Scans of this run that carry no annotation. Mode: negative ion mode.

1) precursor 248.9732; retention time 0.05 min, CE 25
m/z: 248.9193 248.9732 249.0265
I(rel): 0.73 100.00 0.69

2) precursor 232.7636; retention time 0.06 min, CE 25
m/z: 132.8668 134.8643 171.8653 232.7636
I(rel): 76.86 100.00 2.13 48.24

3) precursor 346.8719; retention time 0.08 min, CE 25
m/z: 248.9731 346.8719
I(rel): 100.00 21.52

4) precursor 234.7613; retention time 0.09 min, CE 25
m/z: 132.8667 134.8643 136.8618 234.7612
I(rel): 18.49 100.00 46.66 49.07

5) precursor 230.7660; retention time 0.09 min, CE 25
m/z: 132.8668 230.7660
I(rel): 100.00 28.88

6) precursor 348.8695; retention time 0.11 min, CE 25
m/z: 248.9732 348.8694
I(rel): 100.00 20.95

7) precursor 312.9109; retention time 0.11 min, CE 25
m/z: 75.0069 114.9351 248.9731 312.9117
I(rel): 4.14 100.00 93.31 6.81

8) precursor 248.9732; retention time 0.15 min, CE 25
m/z: 248.9194 248.9732 249.0159 249.0267
I(rel): 0.67 100.00 0.63 0.73

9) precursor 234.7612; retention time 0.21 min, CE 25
m/z: 132.8667 134.8643 136.8618 234.7612
I(rel): 17.43 100.00 41.28 49.17

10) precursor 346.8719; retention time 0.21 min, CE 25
m/z: 248.9731 346.8718
I(rel): 100.00 22.23

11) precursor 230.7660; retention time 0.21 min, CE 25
m/z: 132.8668 230.7660
I(rel): 100.00 26.25

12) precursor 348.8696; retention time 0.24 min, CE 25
m/z: 248.9731 348.8695
I(rel): 100.00 24.90

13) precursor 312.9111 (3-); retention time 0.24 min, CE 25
m/z: 75.0067 97.4774 114.9351 162.2240 219.7887 248.9732 289.3757 312.9109 327.7376 775.8472
I(rel): 9.25 5.38 100.00 3.02 3.12 95.41 2.97 9.28 3.02 3.35

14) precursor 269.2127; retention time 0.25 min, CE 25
m/z: 140.8853 199.9668 269.2122
I(rel): 10.35 9.04 100.00

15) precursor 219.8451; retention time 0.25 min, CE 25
m/z: 78.0619 80.8989 82.9457 122.0345 127.8694 129.8663 160.8414 161.8559 219.8452
I(rel): 3.71 3.38 3.23 11.08 3.85 43.65 29.69 23.72 100.00

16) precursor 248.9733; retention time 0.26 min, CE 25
m/z: 248.9192 248.9732 249.0157 249.0266
I(rel): 0.69 100.00 0.67 0.76

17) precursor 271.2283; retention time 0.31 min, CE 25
m/z: 97.4785 271.2273
I(rel): 26.07 100.00

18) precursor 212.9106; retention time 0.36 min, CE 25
m/z: 99.9240 118.9230 141.0902 151.0759 169.0861 169.1232 195.1405 212.9103
I(rel): 5.80 90.38 5.44 5.39 4.88 5.59 5.53 100.00

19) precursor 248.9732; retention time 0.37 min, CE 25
m/z: 248.9195 248.9314 248.9732 249.0159 249.0267
I(rel): 0.66 0.56 100.00 0.61 0.69

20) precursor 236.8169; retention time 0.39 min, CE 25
m/z: 75.0688 84.1186 103.9187 136.8907 192.8374 199.8505 201.8501 236.8171
I(rel): 5.11 4.92 8.64 35.74 9.93 58.30 12.95 100.00

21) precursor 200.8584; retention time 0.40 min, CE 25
m/z: 99.9244 200.8586
I(rel): 19.87 100.00

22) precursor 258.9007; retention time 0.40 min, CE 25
m/z: 99.9244 200.8584
I(rel): 20.06 100.00

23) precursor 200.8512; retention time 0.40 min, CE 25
m/z: 99.9244
I(rel): 100.00

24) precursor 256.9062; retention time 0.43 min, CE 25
m/z: 97.9298 99.9244 116.9271 198.8341 198.8639 213.8193 239.1642
I(rel): 8.94 11.08 4.71 2.83 100.00 8.15 2.32

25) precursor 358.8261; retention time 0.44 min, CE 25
m/z: 115.9189 199.8505 283.7788 300.7827 330.7206
I(rel): 2.62 100.00 2.18 2.98 2.10

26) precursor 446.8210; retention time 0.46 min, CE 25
m/z: 90.9926 103.9304 199.8505 200.8508 235.9904 328.7214
I(rel): 10.35 9.33 52.88 100.00 11.15 17.04

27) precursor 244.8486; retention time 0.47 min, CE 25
m/z: 99.9245 101.9321 186.8628 200.8586 201.8494 216.8461 239.8940
I(rel): 45.80 4.62 4.52 100.00 21.78 7.35 3.89

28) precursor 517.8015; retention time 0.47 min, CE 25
m/z: 147.8461 164.1505 165.9211 178.1480 199.1461 199.8509 200.8588 299.7765 460.5087 507.9984
I(rel): 29.54 24.66 25.27 26.17 24.98 100.00 71.73 58.35 28.56 28.61

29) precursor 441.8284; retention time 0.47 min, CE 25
m/z: 197.8564 199.8500 269.8405 323.7279 391.2378 401.4828
I(rel): 100.00 64.16 13.89 24.05 12.10 13.18

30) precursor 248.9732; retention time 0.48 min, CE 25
m/z: 248.9194 248.9732 249.0159 249.0269
I(rel): 0.67 100.00 0.63 0.78

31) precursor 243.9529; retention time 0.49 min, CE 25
m/z: 84.8707 93.0382 99.9241 100.9250 100.9325 115.9194 135.1193 136.8917 158.9744 183.8560 185.8641 199.8506 200.8504 201.8666 203.8755 215.8459 217.9009 225.7983
I(rel): 6.84 6.70 31.45 6.52 31.52 85.35 5.82 7.66 50.93 17.21 35.67 35.13 100.00 30.71 7.98 51.76 11.33 23.65

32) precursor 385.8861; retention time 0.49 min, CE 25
m/z: 199.8504 229.9315 267.7867 299.7773 374.3594
I(rel): 100.00 4.93 33.13 6.64 5.91

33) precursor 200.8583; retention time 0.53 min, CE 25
m/z: 99.9244 200.8587
I(rel): 19.80 100.00

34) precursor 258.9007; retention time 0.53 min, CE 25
m/z: 99.9245 200.8584
I(rel): 19.27 100.00

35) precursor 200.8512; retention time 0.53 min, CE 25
m/z: 99.9244
I(rel): 100.00

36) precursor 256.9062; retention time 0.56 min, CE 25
m/z: 97.9298 99.9245 116.9274 198.8331 198.8639 210.9495 213.8191
I(rel): 9.15 10.43 6.16 4.10 100.00 2.78 7.03

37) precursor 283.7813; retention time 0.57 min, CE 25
m/z: 144.9551 199.8501 283.7815
I(rel): 1.05 11.30 100.00

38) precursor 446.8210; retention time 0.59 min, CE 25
m/z: 119.9008 199.8517 200.8510 209.2338 229.8023 261.7120 263.0144 327.7201 328.7204 364.9141
I(rel): 6.84 41.50 100.00 8.20 7.18 6.90 6.48 9.26 12.61 7.75

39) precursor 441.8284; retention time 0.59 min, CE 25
m/z: 127.9909 197.8565 197.9708 199.8508 236.1662 323.7273 343.3279
I(rel): 10.39 100.00 9.62 44.04 12.37 12.73 13.10

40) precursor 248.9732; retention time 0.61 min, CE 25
m/z: 248.9194 248.9315 248.9732 249.0264
I(rel): 0.67 0.51 100.00 0.67

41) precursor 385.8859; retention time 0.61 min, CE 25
m/z: 96.8942 170.8429 199.8505 216.1316 267.7860 281.9744 286.0111 299.7762
I(rel): 3.50 3.68 100.00 3.41 25.98 4.51 3.48 5.45

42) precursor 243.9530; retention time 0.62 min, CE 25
m/z: 81.8934 94.1203 99.9242 100.9318 115.9194 158.9747 183.8556 185.8631 199.8506 200.8498 201.8664 203.8741 215.8454 217.9005 225.7983
I(rel): 8.26 9.08 20.62 35.89 86.43 75.93 15.45 38.28 34.42 100.00 26.07 11.52 37.38 16.76 34.03

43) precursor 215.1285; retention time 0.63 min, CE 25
m/z: 115.9197 116.9270 125.8722 153.1276 157.8623 183.8551 197.1179 197.8566 199.8510 201.8664 215.1288
I(rel): 33.30 14.93 20.53 14.93 10.74 50.10 18.25 12.43 41.16 46.09 100.00

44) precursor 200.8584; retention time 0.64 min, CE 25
m/z: 99.9244 200.8587
I(rel): 20.03 100.00

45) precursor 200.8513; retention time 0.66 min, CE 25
m/z: 99.9245
I(rel): 100.00

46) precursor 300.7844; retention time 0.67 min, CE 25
m/z: 199.8505 200.8506
I(rel): 100.00 11.49

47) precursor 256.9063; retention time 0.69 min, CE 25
m/z: 97.9300 99.9244 116.9270 198.8320 198.8638 210.9489 213.8186
I(rel): 9.80 10.82 5.35 5.83 100.00 2.42 7.87

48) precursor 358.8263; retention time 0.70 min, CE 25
m/z: 116.1429 199.8506 200.8591 254.1601 300.7868 334.3079
I(rel): 2.02 100.00 3.29 2.73 2.27 2.29

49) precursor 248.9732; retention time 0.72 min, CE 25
m/z: 248.9193 248.9732 249.0265
I(rel): 0.73 100.00 0.70

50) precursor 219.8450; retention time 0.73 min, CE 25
m/z: 125.8720 129.8658 160.8413 201.8339 215.8460 219.8452
I(rel): 0.83 0.77 23.23 0.97 0.62 100.00

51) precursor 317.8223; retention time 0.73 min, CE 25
m/z: 116.9271 117.9273 150.0413 178.0808 215.9817 221.8429 282.0849 299.9543
I(rel): 51.71 38.28 43.90 16.83 16.13 22.60 100.00 22.74

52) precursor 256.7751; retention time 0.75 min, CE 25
m/z: 97.9293 126.9039 128.0340 129.8689 134.8934 135.8938 136.8904 137.8907 194.9499 198.8642 199.0367 213.0882 220.8450 221.0122 238.9390 239.0668 239.0890 256.7762
I(rel): 1.61 26.59 6.09 10.88 17.94 3.99 5.38 4.43 1.77 8.92 2.06 1.60 51.81 2.55 1.90 5.39 1.51 100.00

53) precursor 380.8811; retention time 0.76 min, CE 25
m/z: 112.9843 132.8992 134.8936 136.8907
I(rel): 4.18 2.10 100.00 2.01

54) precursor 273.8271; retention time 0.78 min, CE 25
m/z: 112.9843 115.9192 116.9273 179.8399 196.1339 237.9336 238.8590 273.8276
I(rel): 11.98 4.19 20.57 100.00 3.04 3.25 3.94 36.50

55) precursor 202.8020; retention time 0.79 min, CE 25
m/z: 89.0227 99.9241 100.9244 115.9191 116.0490 116.9272 117.9175 118.0494 126.9286 127.0500 135.0302 142.9237 144.9401 145.0609 159.0919 169.0613 173.0927
I(rel): 2.57 3.98 2.08 3.37 3.38 12.10 2.23 4.17 2.06 6.35 84.96 4.03 2.68 100.00 2.61 2.24 8.86

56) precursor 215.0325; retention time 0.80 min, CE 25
m/z: 89.0223 99.9239 113.9250 114.0232 115.0193 115.9190 116.9270 145.0610 146.9823 147.0484 147.0652 148.0429 153.1277 154.9466 171.1501 196.9933 197.1184 215.0338
I(rel): 32.80 41.96 19.41 75.19 25.09 22.24 28.67 26.43 39.22 24.81 86.65 32.19 22.52 100.00 19.29 19.42 28.31 88.86

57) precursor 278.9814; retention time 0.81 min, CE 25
m/z: 92.9267 94.9239 99.9241 100.9322 111.0190 113.0229 115.9195 116.9272 117.0353 142.9435 159.0465 187.0414 189.0595 212.9495 219.0674 242.9600 243.0621 278.9824
I(rel): 39.31 30.73 20.41 34.92 26.50 16.45 92.62 36.74 27.44 13.50 20.01 16.45 48.18 19.37 22.71 86.89 100.00 51.84

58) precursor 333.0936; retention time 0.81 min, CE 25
m/z: 89.0230 110.0233 112.9844 171.0592 192.0483 200.0559 200.9895 243.0621 255.1137
I(rel): 100.00 3.63 37.55 3.07 51.46 5.13 5.85 28.71 7.50

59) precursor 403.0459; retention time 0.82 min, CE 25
m/z: 100.9321 112.9845 115.9193 125.0440 135.0303 137.1265 158.9746 163.8376 164.9670 227.9971 239.1048 258.2022 267.0735 335.0605
I(rel): 4.55 8.05 5.33 2.95 6.19 2.84 9.77 2.82 2.75 3.20 3.24 3.20 100.00 18.48

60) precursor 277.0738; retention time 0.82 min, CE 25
m/z: 89.0231 113.0234 115.0195 130.0318 133.0302 146.0812 157.0304 187.0413 217.0522 217.1189 247.0621 277.0738
I(rel): 3.69 1.90 5.94 0.64 0.79 4.05 12.31 30.05 13.81 1.80 0.86 100.00

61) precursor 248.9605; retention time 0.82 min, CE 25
m/z: 112.9844 154.9730
I(rel): 100.00 12.74

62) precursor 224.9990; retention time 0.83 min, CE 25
m/z: 89.0230 98.9377 112.9844 113.9249 129.0159 131.0115 156.9802 157.0111 163.1123 179.0554 181.1230 181.1594 224.9987
I(rel): 36.33 2.94 100.00 5.27 5.63 86.67 5.26 17.55 16.55 11.32 3.26 2.33 3.09

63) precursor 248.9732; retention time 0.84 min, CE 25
m/z: 112.9844 248.9732
I(rel): 10.67 100.00

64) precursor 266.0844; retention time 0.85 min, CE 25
m/z: 115.0196 116.9273 266.0844
I(rel): 100.00 4.10 93.75

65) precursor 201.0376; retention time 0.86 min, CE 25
m/z: 88.0387 89.0230 99.9245 100.9243 115.0197 115.9196 139.1120 157.1344 183.1028 201.0384
I(rel): 2.17 100.00 9.22 2.53 3.14 3.94 6.21 2.63 3.00 9.80

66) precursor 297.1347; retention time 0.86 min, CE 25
m/z: 85.0272 89.0226 101.0230 113.0230 163.0602 229.1561 297.1342
I(rel): 16.35 10.64 59.23 18.10 100.00 18.02 37.23

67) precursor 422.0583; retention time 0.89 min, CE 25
m/z: 97.4774 103.5112 149.9451 159.0392 211.4166 217.3627 349.7857
I(rel): 100.00 83.89 75.15 77.54 69.29 69.29 71.34

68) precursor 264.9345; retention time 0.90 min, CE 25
m/z: 112.9844 114.0233
I(rel): 100.00 12.02

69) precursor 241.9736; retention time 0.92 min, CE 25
m/z: 97.9293 99.9240 168.0420 171.9675 174.0589 181.1586 195.1849 210.8566 224.1655 225.1495
I(rel): 17.39 6.10 13.18 13.56 23.28 38.83 5.33 5.59 6.30 100.00

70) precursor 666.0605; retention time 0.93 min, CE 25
m/z: 146.0468 155.9015 235.2335 369.0639 495.6716 666.0601
I(rel): 0.65 0.70 0.62 0.70 0.68 100.00

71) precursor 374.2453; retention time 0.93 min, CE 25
m/z: 93.5609 374.2450
I(rel): 1.51 100.00

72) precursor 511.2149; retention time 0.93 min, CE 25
m/z: 98.9374 113.9250 114.9324 115.9190 511.2147
I(rel): 5.32 14.04 5.44 5.80 100.00

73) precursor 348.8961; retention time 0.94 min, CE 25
m/z: 112.9843 145.0606 212.1901 225.8129 265.1472
I(rel): 100.00 4.32 4.34 4.22 28.86

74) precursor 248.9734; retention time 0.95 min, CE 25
m/z: 112.9843 248.9731
I(rel): 3.28 100.00

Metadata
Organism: Homo sapiens
Acquired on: Thermo Q Exactive Orbitrap
Study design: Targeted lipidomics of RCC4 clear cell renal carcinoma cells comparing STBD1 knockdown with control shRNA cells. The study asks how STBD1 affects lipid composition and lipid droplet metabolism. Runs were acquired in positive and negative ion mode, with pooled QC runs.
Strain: RCC4
Medium: DMEM with 10% fetal bovine serum
Method: negative ion mode
Genotype: STBD1 knockdown (shSTBD1)
Extract: methanol-chloroform lipid extraction
Material: renal cancer cells
Study: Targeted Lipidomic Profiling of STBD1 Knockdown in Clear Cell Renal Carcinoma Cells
